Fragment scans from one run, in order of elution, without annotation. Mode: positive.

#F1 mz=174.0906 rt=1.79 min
  86.095(8)
  95.046(5)
  98.979(6)
  104.050(5)
  106.992(5)
  130.060(6)
  131.046(5)
  131.088(7)
  131.976(4)
  132.005(13)
  132.062(7)
  145.002(4)
  150.016(27)
  152.057(5)
  156.953(5)
  159.064(8)
  174.092(100)

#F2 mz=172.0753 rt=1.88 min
  88.015(6)
  120.023(13)
  125.984(5)
  132.004(15)
  144.075(8)
  146.025(12)
  148.016(72)
  149.991(8)
  150.014(27)
  172.074(100)

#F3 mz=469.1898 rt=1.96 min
  85.030(17)
  85.062(10)
  86.098(6)
  99.040(15)
  117.055(15)
  121.099(7)
  127.040(14)
  139.111(17)
  145.048(7)
  149.096(10)
  159.118(6)
  166.083(9)
  167.107(31)
  184.094(8)
  185.119(35)
  186.121(10)
  201.163(15)
  203.050(6)
  203.127(100)
  204.132(9)
  207.060(7)
  221.139(26)
  289.051(17)
  380.181(9)
  422.184(7)
  466.165(11)
  467.117(6)
  467.201(14)

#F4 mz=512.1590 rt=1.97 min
  85.027(5)
  145.049(1)
  147.039(2)
  159.044(2)
  164.087(2)
  173.062(2)
  175.037(21)
  177.058(2)
  187.039(6)
  189.055(2)
  201.055(3)
  206.080(2)
  208.058(8)
  209.078(2)
  211.074(2)
  211.178(1)
  229.085(100)
  230.088(12)
  231.094(2)
  259.095(2)
  274.057(1)
  283.065(2)
  311.083(2)
  316.078(2)
  391.140(17)
  392.131(4)
  509.171(2)
  512.163(8)

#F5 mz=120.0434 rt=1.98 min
  92.048(5)
  96.992(12)
  110.063(4)
  111.870(6)
  115.006(4)
  120.043(100)

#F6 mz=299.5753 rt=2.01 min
  88.045(8)
  121.098(10)
  127.040(6)
  131.002(8)
  142.977(7)
  158.988(8)
  166.055(8)
  174.204(7)
  176.023(9)
  193.048(100)
  194.047(9)
  199.042(8)
  200.987(7)
  203.025(8)
  219.017(9)
  226.070(8)
  237.030(13)
  263.240(7)
  270.055(12)
  279.059(14)
  280.101(9)
  282.064(8)
  287.094(7)
  288.067(44)
  288.117(9)
  289.106(11)
  291.039(24)
  293.722(7)

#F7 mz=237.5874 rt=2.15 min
  91.052(1)
  126.023(1)
  127.031(24)
  129.027(2)
  129.069(1)
  147.044(3)
  175.037(13)
  176.040(2)
  186.105(21)
  187.036(13)
  187.101(2)
  188.042(2)
  188.100(2)
  203.069(100)
  204.075(11)
  211.068(1)
  213.926(1)
  227.065(2)
  228.075(1)
  230.094(54)
  231.098(8)
  232.092(3)

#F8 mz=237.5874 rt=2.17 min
  100.022(6)
  127.031(42)
  127.055(5)
  137.090(5)
  149.133(5)
  156.082(6)
  165.066(6)
  175.038(12)
  177.031(5)
  177.130(5)
  183.079(9)
  186.105(30)
  187.038(12)
  188.041(10)
  189.055(9)
  201.090(8)
  203.070(100)
  204.074(10)
  207.095(5)
  212.966(6)
  216.104(5)
  227.044(5)
  227.069(6)
  229.917(5)
  230.093(56)
  231.100(13)
  232.088(5)
  233.094(5)

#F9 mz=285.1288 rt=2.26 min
  131.000(1)
  156.098(1)
  158.993(1)
  159.110(1)
  166.027(2)
  170.997(2)
  174.989(1)
  183.066(3)
  201.044(2)
  210.030(1)
  211.101(1)
  215.059(1)
  216.046(2)
  230.059(1)
  236.755(1)
  243.150(1)
  247.102(2)
  248.260(1)
  254.070(1)
  255.254(1)
  257.041(1)
  258.071(1)
  271.043(2)
  272.069(1)
  273.026(1)
  274.045(1)
  274.275(1)
  285.130(100)

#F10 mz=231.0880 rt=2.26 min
  124.119(20)
  130.071(25)
  134.057(30)
  143.031(12)
  149.049(30)
  157.089(24)
  159.043(22)
  160.048(21)
  160.081(14)
  161.047(15)
  161.092(21)
  171.077(24)
  174.966(16)
  175.044(21)
  177.044(29)
  180.070(25)
  188.070(15)
  199.061(35)
  200.030(13)
  201.030(19)
  205.044(33)
  229.090(17)
  229.130(25)
  231.088(100)

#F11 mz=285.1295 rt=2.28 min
  121.020(2)
  123.082(2)
  123.885(3)
  140.987(3)
  158.996(2)
  159.119(2)
  170.060(5)
  185.047(2)
  187.065(5)
  192.981(3)
  201.011(2)
  213.042(2)
  222.049(2)
  226.057(3)
  230.078(4)
  231.053(2)
  234.239(3)
  243.098(3)
  257.032(3)
  258.073(7)
  264.060(2)
  271.050(2)
  272.045(2)
  273.065(3)
  273.100(2)
  275.040(2)
  283.106(2)
  285.129(100)

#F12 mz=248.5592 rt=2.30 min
  98.975(6)
  119.057(5)
  135.126(8)
  141.053(6)
  142.998(20)
  151.039(100)
  161.008(6)
  161.092(6)
  175.041(9)
  177.004(6)
  179.020(13)
  185.011(8)
  203.024(55)
  216.113(5)
  221.030(15)
  223.050(8)
  224.018(5)
  225.988(7)
  228.097(9)
  229.095(5)
  236.047(7)
  237.049(47)
  237.104(9)
  237.256(5)
  238.052(7)
  239.052(6)
  245.037(6)
  246.055(30)

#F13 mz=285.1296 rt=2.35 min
  84.079(3)
  86.098(1)
  120.007(2)
  124.997(2)
  134.053(1)
  145.049(1)
  155.135(2)
  175.038(2)
  188.070(2)
  189.029(2)
  207.968(2)
  220.044(2)
  222.084(1)
  225.035(1)
  227.088(5)
  233.057(2)
  234.948(1)
  236.105(3)
  239.035(2)
  243.055(2)
  244.089(2)
  244.991(1)
  261.030(2)
  263.062(2)
  264.080(2)
  273.088(2)
  275.088(2)
  285.129(100)

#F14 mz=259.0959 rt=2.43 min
  86.098(5)
  112.042(4)
  147.036(4)
  159.051(6)
  163.036(3)
  170.048(4)
  171.079(4)
  184.089(6)
  184.969(3)
  187.972(4)
  190.022(3)
  193.165(4)
  198.043(4)
  199.090(4)
  201.049(5)
  205.054(6)
  213.063(3)
  217.051(8)
  224.852(4)
  227.061(4)
  229.051(26)
  231.059(4)
  234.947(4)
  238.114(3)
  241.074(4)
  243.064(6)
  252.949(7)
  259.094(100)

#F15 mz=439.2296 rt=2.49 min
  98.971(7)
  129.097(12)
  143.048(10)
  156.035(7)
  157.080(7)
  160.132(9)
  163.878(9)
  167.045(8)
  173.151(8)
  192.070(8)
  203.059(24)
  204.056(8)
  231.042(8)
  259.103(9)
  274.064(13)
  275.076(11)
  278.060(14)
  290.099(8)
  305.107(17)
  319.119(9)
  320.050(8)
  354.084(7)
  354.202(9)
  375.095(8)
  389.007(7)
  421.168(10)
  437.210(21)
  439.232(100)

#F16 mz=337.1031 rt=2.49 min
  109.099(6)
  111.079(7)
  116.047(5)
  142.960(6)
  161.063(7)
  163.144(7)
  177.048(18)
  180.029(6)
  182.034(6)
  203.965(6)
  219.042(6)
  223.066(8)
  236.071(7)
  237.026(11)
  237.987(7)
  241.053(6)
  257.997(6)
  259.127(6)
  293.135(6)
  294.914(11)
  305.082(15)
  308.105(5)
  319.301(8)
  325.096(8)
  327.106(9)
  328.112(8)
  335.001(6)
  337.106(100)

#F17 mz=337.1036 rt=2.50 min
  84.081(7)
  107.089(5)
  121.031(7)
  142.064(5)
  156.979(5)
  170.998(6)
  177.055(13)
  181.047(11)
  205.086(5)
  213.088(9)
  245.133(6)
  249.053(5)
  266.092(6)
  267.094(5)
  275.121(6)
  276.887(5)
  288.056(8)
  294.961(6)
  297.086(7)
  297.118(6)
  299.089(8)
  302.674(6)
  309.083(6)
  312.940(8)
  315.080(10)
  318.127(8)
  331.103(7)
  337.106(100)

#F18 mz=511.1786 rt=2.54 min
  97.027(17)
  145.047(17)
  213.075(21)
  223.096(23)
  225.154(38)
  229.094(18)
  242.112(30)
  243.158(28)
  245.080(23)
  247.099(29)
  249.108(25)
  260.126(25)
  262.129(17)
  271.145(26)
  331.155(23)
  390.114(23)
  397.161(36)
  415.176(24)
  425.138(65)
  426.128(19)
  464.202(19)
  467.202(33)
  471.206(28)
  490.668(17)
  493.133(43)
  493.186(44)
  508.177(100)
  509.194(74)

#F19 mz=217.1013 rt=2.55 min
  93.069(4)
  95.048(3)
  103.053(4)
  105.044(3)
  105.057(3)
  116.050(4)
  117.041(2)
  121.063(95)
  122.066(10)
  130.077(2)
  134.058(100)
  135.036(2)
  135.064(7)
  138.090(3)
  152.068(8)
  161.124(2)
  171.119(2)
  176.926(2)
  182.075(2)
  193.050(4)
  195.048(2)
  201.166(2)
  204.093(2)
  209.021(1)
  212.913(1)
  217.100(2)

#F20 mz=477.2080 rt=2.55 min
  85.027(5)
  97.026(4)
  109.028(2)
  115.040(5)
  127.036(5)
  131.047(2)
  133.047(10)
  137.109(6)
  145.050(5)
  153.064(3)
  163.060(3)
  165.101(41)
  166.101(3)
  168.083(2)
  183.112(100)
  184.111(6)
  191.142(4)
  209.154(6)
  210.158(3)
  211.171(2)
  217.068(2)
  227.168(4)
  345.165(20)
  346.168(3)
  392.127(3)
  457.206(2)
  459.186(2)
  477.204(25)

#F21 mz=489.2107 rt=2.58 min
  95.052(22)
  145.067(39)
  145.099(23)
  147.079(36)
  159.084(23)
  161.093(59)
  173.095(23)
  179.143(34)
  183.114(64)
  185.099(31)
  189.092(32)
  191.145(25)
  199.146(28)
  203.070(30)
  211.112(31)
  213.090(36)
  223.056(47)
  241.162(23)
  243.138(23)
  275.142(24)
  305.180(41)
  413.196(23)
  425.197(51)
  427.191(23)
  443.215(23)
  471.202(100)
  487.145(27)
  487.212(36)

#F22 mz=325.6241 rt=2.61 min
  95.051(100)
  97.989(55)
  98.977(44)
  201.045(43)
  213.017(51)
  225.071(43)
  229.089(55)
  231.181(43)
  236.084(53)
  239.036(48)
  245.063(45)
  251.093(75)
  254.105(43)
  260.089(45)
  261.063(43)
  264.085(55)
  264.836(49)
  271.088(70)
  273.094(79)
  276.044(44)
  277.115(61)
  281.069(53)
  282.088(82)
  285.117(48)
  294.085(48)
  294.111(48)
  311.114(56)
  324.113(71)

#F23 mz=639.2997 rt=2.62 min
  85.027(13)
  131.082(11)
  135.113(14)
  159.114(12)
  173.092(15)
  185.091(10)
  201.126(9)
  209.115(9)
  243.136(11)
  305.184(10)
  321.233(10)
  325.170(9)
  330.044(11)
  343.180(10)
  393.241(11)
  415.248(18)
  421.241(13)
  433.249(12)
  439.246(50)
  440.253(10)
  445.258(19)
  457.258(80)
  458.256(11)
  475.269(100)
  476.268(52)
  517.277(15)
  537.270(12)
  580.286(9)

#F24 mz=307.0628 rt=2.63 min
  97.989(18)
  131.048(13)
  144.050(13)
  154.918(18)
  186.023(20)
  189.054(50)
  201.055(35)
  202.050(12)
  202.189(13)
  203.071(21)
  205.094(19)
  211.167(14)
  213.052(13)
  215.064(14)
  220.049(16)
  225.000(18)
  235.005(13)
  246.043(14)
  248.070(17)
  259.103(14)
  261.059(86)
  261.089(13)
  266.091(21)
  279.037(17)
  282.090(14)
  289.053(100)
  305.295(21)
  307.066(73)

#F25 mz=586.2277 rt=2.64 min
  119.048(3)
  121.099(2)
  147.042(5)
  157.040(2)
  173.077(3)
  174.090(4)
  175.037(13)
  175.093(2)
  176.042(3)
  186.090(2)
  200.106(5)
  207.064(30)
  208.067(6)
  209.070(2)
  218.117(32)
  219.123(3)
  228.100(3)
  229.110(2)
  283.161(2)
  309.121(2)
  362.148(2)
  380.169(100)
  381.171(16)
  382.178(2)
  457.258(2)
  565.169(2)
  584.200(2)
  586.226(97)

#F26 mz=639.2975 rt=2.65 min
  131.083(24)
  137.096(17)
  145.102(13)
  153.056(14)
  173.131(22)
  183.111(15)
  197.128(19)
  207.067(12)
  229.088(14)
  230.104(13)
  247.144(22)
  274.067(14)
  321.172(13)
  329.049(13)
  393.248(13)
  412.252(19)
  421.239(18)
  433.259(24)
  439.250(16)
  440.241(13)
  445.258(20)
  457.258(84)
  458.254(27)
  475.265(100)
  476.285(14)
  545.128(13)
  567.427(13)
  636.369(13)

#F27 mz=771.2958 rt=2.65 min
  105.033(6)
  109.030(2)
  121.063(12)
  122.064(4)
  127.037(2)
  138.090(7)
  145.049(3)
  163.073(2)
  177.053(2)
  180.096(3)
  224.105(49)
  225.107(9)
  231.045(2)
  234.111(2)
  242.116(5)
  246.114(2)
  460.126(2)
  476.150(7)
  494.164(8)
  512.172(19)
  513.179(4)
  514.180(2)
  530.185(26)
  531.191(8)
  532.187(3)
  548.198(5)
  768.262(2)
  771.298(100)

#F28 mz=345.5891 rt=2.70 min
  95.045(10)
  105.033(100)
  106.035(9)
  109.029(8)
  183.104(16)
  194.997(9)
  208.978(10)
  219.016(23)
  224.106(74)
  225.109(15)
  226.985(11)
  237.027(62)
  239.020(8)
  241.020(9)
  261.023(10)
  268.994(9)
  274.272(8)
  279.037(36)
  281.082(11)
  287.006(13)
  298.071(9)
  312.092(8)
  315.087(9)
  324.078(8)
  329.018(20)
  335.066(11)
  342.203(8)
  344.081(8)

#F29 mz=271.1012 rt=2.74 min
  93.068(35)
  95.082(36)
  105.067(30)
  107.083(29)
  117.066(27)
  125.093(47)
  130.077(29)
  135.116(64)
  144.979(27)
  145.097(27)
  158.993(52)
  159.115(39)
  173.014(76)
  173.127(33)
  177.004(68)
  191.022(100)
  195.015(28)
  201.003(31)
  201.161(28)
  202.169(27)
  202.985(33)
  209.029(29)
  219.017(55)
  219.173(66)
  237.026(40)
  244.998(82)
  263.005(64)
  271.099(33)

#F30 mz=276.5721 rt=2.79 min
  91.054(3)
  98.975(5)
  119.048(8)
  124.990(8)
  143.001(6)
  147.043(14)
  148.047(7)
  149.024(4)
  158.998(5)
  161.011(18)
  175.039(39)
  176.041(4)
  177.007(7)
  179.020(11)
  179.067(7)
  185.011(5)
  203.022(20)
  207.065(100)
  208.066(5)
  213.042(7)
  221.033(17)
  222.046(25)
  231.052(8)
  233.056(3)
  256.060(31)
  257.058(3)
  263.041(4)
  265.064(18)

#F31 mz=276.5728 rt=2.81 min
  91.054(9)
  119.050(22)
  143.000(20)
  147.044(32)
  149.021(7)
  158.995(9)
  161.014(20)
  175.037(48)
  177.005(13)
  179.019(8)
  179.070(7)
  185.011(14)
  203.020(36)
  203.072(15)
  207.063(100)
  208.076(10)
  213.039(14)
  221.031(23)
  222.047(35)
  231.051(19)
  234.949(9)
  237.068(6)
  242.061(11)
  245.034(11)
  256.060(38)
  263.045(14)
  265.062(24)
  266.062(7)

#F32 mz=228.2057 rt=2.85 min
  119.078(16)
  144.926(12)
  153.071(15)
  155.067(15)
  156.137(47)
  157.128(17)
  159.046(12)
  159.079(12)
  159.964(12)
  165.161(14)
  167.070(15)
  175.036(100)
  181.954(16)
  183.145(74)
  184.159(22)
  185.061(41)
  186.974(15)
  187.021(28)
  187.037(35)
  189.052(19)
  200.139(14)
  200.949(19)
  205.037(13)
  209.111(15)
  214.062(57)
  216.984(15)
  220.112(29)
  228.207(82)

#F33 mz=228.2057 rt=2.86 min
  131.048(9)
  131.083(10)
  140.038(10)
  141.958(8)
  142.080(11)
  147.044(10)
  155.084(10)
  156.136(24)
  159.000(8)
  159.042(13)
  159.113(8)
  165.066(11)
  175.037(46)
  177.055(14)
  183.075(11)
  183.145(100)
  184.151(26)
  185.969(9)
  186.063(8)
  187.044(8)
  188.045(12)
  193.119(8)
  201.050(12)
  208.058(15)
  211.270(10)
  213.054(17)
  214.068(11)
  228.205(43)

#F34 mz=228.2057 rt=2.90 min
  95.084(14)
  99.045(12)
  109.014(12)
  142.967(13)
  147.042(32)
  155.091(15)
  159.045(18)
  161.045(19)
  163.003(12)
  169.039(14)
  169.067(14)
  175.023(24)
  175.036(28)
  183.152(100)
  187.037(17)
  187.118(12)
  189.049(18)
  200.039(12)
  204.958(12)
  211.075(14)
  212.919(12)
  213.052(28)
  214.059(37)
  216.103(14)
  216.275(13)
  217.079(16)
  222.028(16)
  228.205(13)

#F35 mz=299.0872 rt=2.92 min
  81.071(7)
  123.080(9)
  124.988(10)
  145.028(6)
  147.045(6)
  147.137(8)
  152.083(7)
  159.028(6)
  177.044(10)
  184.085(7)
  186.989(6)
  187.045(6)
  204.024(7)
  206.043(6)
  208.045(6)
  209.985(10)
  227.105(8)
  228.997(6)
  231.099(14)
  244.052(9)
  257.972(7)
  268.014(6)
  281.081(14)
  285.062(7)
  297.111(6)
  297.155(8)
  297.300(9)
  299.089(100)

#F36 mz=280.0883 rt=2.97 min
  85.025(8)
  95.082(9)
  119.080(12)
  138.060(11)
  145.053(13)
  145.065(13)
  147.116(13)
  163.070(11)
  165.027(13)
  168.045(14)
  176.081(10)
  176.148(9)
  179.080(15)
  189.056(13)
  201.011(20)
  205.055(9)
  207.058(10)
  216.041(8)
  219.018(17)
  226.043(11)
  237.024(14)
  245.072(8)
  263.081(9)
  266.040(9)
  267.949(8)
  271.077(13)
  272.053(11)
  280.087(100)

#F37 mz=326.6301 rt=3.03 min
  89.023(27)
  95.049(25)
  97.026(23)
  97.991(16)
  172.062(20)
  180.079(16)
  190.000(22)
  205.082(15)
  206.090(25)
  208.090(20)
  213.083(15)
  216.087(22)
  217.081(17)
  221.102(15)
  222.076(17)
  223.061(16)
  234.090(32)
  237.088(19)
  240.085(19)
  243.058(16)
  243.094(29)
  252.101(21)
  259.091(15)
  265.096(32)
  274.094(100)
  275.101(24)
  283.100(27)
  295.108(21)

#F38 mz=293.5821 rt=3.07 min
  97.970(5)
  98.976(5)
  105.031(100)
  116.983(7)
  121.063(5)
  157.013(12)
  158.997(8)
  175.027(6)
  186.986(5)
  193.037(5)
  199.028(7)
  201.008(11)
  212.103(6)
  216.979(9)
  217.037(18)
  219.014(13)
  224.106(57)
  224.141(5)
  231.053(7)
  235.046(17)
  243.019(27)
  245.016(6)
  250.950(6)
  251.062(7)
  256.052(5)
  261.029(31)
  271.092(9)
  284.060(5)

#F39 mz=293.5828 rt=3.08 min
  85.030(7)
  98.971(12)
  105.032(62)
  110.103(7)
  117.067(11)
  119.082(8)
  123.049(8)
  157.010(9)
  158.993(8)
  159.993(8)
  175.026(8)
  177.009(20)
  179.144(9)
  201.006(8)
  217.034(7)
  224.105(100)
  235.044(8)
  243.030(17)
  245.085(11)
  251.063(18)
  253.222(6)
  259.050(19)
  261.025(21)
  272.078(8)
  278.970(7)
  281.105(8)
  283.114(13)
  284.058(8)

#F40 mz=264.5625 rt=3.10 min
  77.039(6)
  98.975(21)
  105.032(100)
  106.032(5)
  106.043(4)
  116.986(9)
  134.997(5)
  142.964(4)
  158.995(19)
  170.992(6)
  173.011(14)
  177.005(28)
  178.984(4)
  181.003(5)
  189.008(4)
  190.943(4)
  191.022(21)
  195.014(15)
  202.984(12)
  209.039(4)
  214.040(4)
  219.016(24)
  220.997(5)
  224.106(60)
  225.112(16)
  244.996(32)
  249.037(4)
  263.005(28)

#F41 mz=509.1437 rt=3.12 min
  105.033(18)
  210.043(4)
  224.104(100)
  225.110(20)
  237.030(5)
  242.116(66)
  243.123(11)
  244.096(11)
  245.066(10)
  264.097(19)
  265.102(5)
  280.064(8)
  289.054(12)
  298.073(4)
  299.078(4)
  316.079(4)
  322.075(4)
  354.088(6)
  426.149(31)
  442.115(8)
  460.125(25)
  461.123(7)
  468.162(53)
  469.163(11)
  484.124(16)
  490.174(5)
  502.137(31)
  503.141(10)

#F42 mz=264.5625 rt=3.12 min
  98.975(18)
  105.032(100)
  106.034(6)
  113.989(5)
  130.983(4)
  130.999(4)
  158.996(14)
  162.994(3)
  172.027(4)
  173.013(6)
  177.005(28)
  177.999(3)
  181.005(4)
  181.097(5)
  182.997(6)
  191.020(16)
  195.017(5)
  201.004(8)
  201.122(5)
  202.986(10)
  209.030(7)
  219.016(31)
  220.997(18)
  224.106(56)
  225.106(11)
  244.996(20)
  262.859(4)
  263.005(25)

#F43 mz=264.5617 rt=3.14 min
  85.029(11)
  98.974(11)
  105.016(19)
  105.033(89)
  144.975(13)
  157.025(10)
  158.996(39)
  162.021(11)
  165.089(11)
  191.024(30)
  195.014(23)
  203.068(13)
  203.173(20)
  205.090(10)
  210.071(10)
  224.104(100)
  225.108(17)
  229.082(24)
  239.985(11)
  241.089(12)
  244.995(28)
  245.079(21)
  246.000(11)
  247.101(15)
  250.057(13)
  256.027(13)
  262.939(11)
  263.010(21)

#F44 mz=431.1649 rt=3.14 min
  99.041(10)
  105.012(5)
  109.031(4)
  127.037(5)
  137.107(16)
  138.108(4)
  165.099(85)
  165.127(6)
  181.046(6)
  183.080(4)
  183.111(100)
  184.112(9)
  184.202(4)
  207.045(5)
  227.126(4)
  252.816(4)
  274.045(7)
  304.067(4)
  317.100(4)
  385.113(6)
  391.896(5)
  397.137(5)
  399.003(5)
  403.161(4)
  413.183(5)
  429.139(5)
  429.173(5)
  431.162(94)

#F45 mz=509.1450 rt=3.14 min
  105.030(24)
  128.978(16)
  165.100(13)
  175.028(13)
  201.006(12)
  203.066(16)
  203.189(13)
  224.110(70)
  227.055(16)
  229.083(43)
  230.085(12)
  241.178(13)
  242.116(42)
  247.094(80)
  251.065(25)
  264.100(33)
  269.922(12)
  281.080(15)
  289.018(20)
  289.056(100)
  298.079(14)
  347.100(16)
  377.110(14)
  426.149(75)
  451.910(13)
  460.140(18)
  468.160(34)
  491.223(13)

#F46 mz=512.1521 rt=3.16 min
  159.030(11)
  159.088(8)
  201.157(7)
  203.179(7)
  204.013(9)
  207.066(7)
  229.082(26)
  244.090(8)
  245.061(10)
  245.079(11)
  247.098(35)
  265.086(9)
  267.064(16)
  269.079(33)
  281.074(9)
  288.067(9)
  289.051(80)
  290.053(13)
  310.101(15)
  333.191(7)
  426.147(10)
  466.960(8)
  468.130(12)
  468.168(14)
  492.146(10)
  509.235(100)
  510.240(33)
  512.155(80)

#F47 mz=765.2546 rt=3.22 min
  185.101(10)
  207.063(31)
  339.229(10)
  391.192(11)
  421.201(15)
  439.210(21)
  440.224(16)
  451.153(11)
  465.197(14)
  483.198(30)
  493.164(15)
  501.214(26)
  519.211(11)
  537.186(13)
  581.181(18)
  589.211(24)
  591.213(12)
  599.186(16)
  636.219(11)
  675.242(13)
  676.252(20)
  701.220(100)
  702.217(40)
  703.245(16)
  735.414(10)
  762.229(11)
  762.289(16)
  763.263(12)

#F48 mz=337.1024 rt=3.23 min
  98.975(4)
  148.059(5)
  165.052(27)
  168.979(4)
  177.007(7)
  185.087(5)
  188.059(5)
  207.105(6)
  211.998(4)
  221.202(6)
  224.121(4)
  227.104(4)
  237.027(5)
  246.137(5)
  250.014(4)
  255.016(4)
  257.078(4)
  267.026(7)
  283.044(5)
  293.029(5)
  297.072(5)
  304.069(21)
  309.079(8)
  315.101(4)
  316.096(9)
  325.080(4)
  335.197(5)
  337.100(100)

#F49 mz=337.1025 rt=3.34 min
  84.948(9)
  93.071(11)
  127.076(8)
  135.077(9)
  137.022(7)
  157.101(8)
  158.057(8)
  161.131(7)
  194.069(8)
  202.050(8)
  214.128(8)
  222.133(8)
  223.098(8)
  229.090(15)
  239.095(7)
  248.113(7)
  249.131(8)
  255.086(7)
  260.124(10)
  273.112(11)
  285.070(10)
  293.102(11)
  296.926(9)
  317.941(10)
  321.197(9)
  325.224(8)
  335.190(8)
  337.102(100)

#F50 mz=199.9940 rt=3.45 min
  106.992(11)
  155.973(9)
  158.001(26)
  158.965(39)
  159.968(8)
  174.972(5)
  176.013(50)
  176.038(19)
  176.972(31)
  177.011(9)
  177.978(12)
  185.046(16)
  187.040(13)
  193.946(10)
  197.051(13)
  199.996(100)

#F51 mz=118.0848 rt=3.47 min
  99.947(6)
  106.021(11)
  118.086(100)

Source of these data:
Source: Citrus sinensis
Acquired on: maXis 4G
Preparation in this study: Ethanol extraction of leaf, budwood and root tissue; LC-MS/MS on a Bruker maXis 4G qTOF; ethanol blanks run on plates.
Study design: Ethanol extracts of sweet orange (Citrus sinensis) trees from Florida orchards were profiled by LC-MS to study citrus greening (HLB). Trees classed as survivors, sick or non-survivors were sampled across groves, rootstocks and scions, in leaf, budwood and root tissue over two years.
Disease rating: 3
Genotype: rootstock Cleopatra Mandarin
Material: Leaf
Setting: orchard grove
Strain: Temple scion
Extract: ethanol
Dataset: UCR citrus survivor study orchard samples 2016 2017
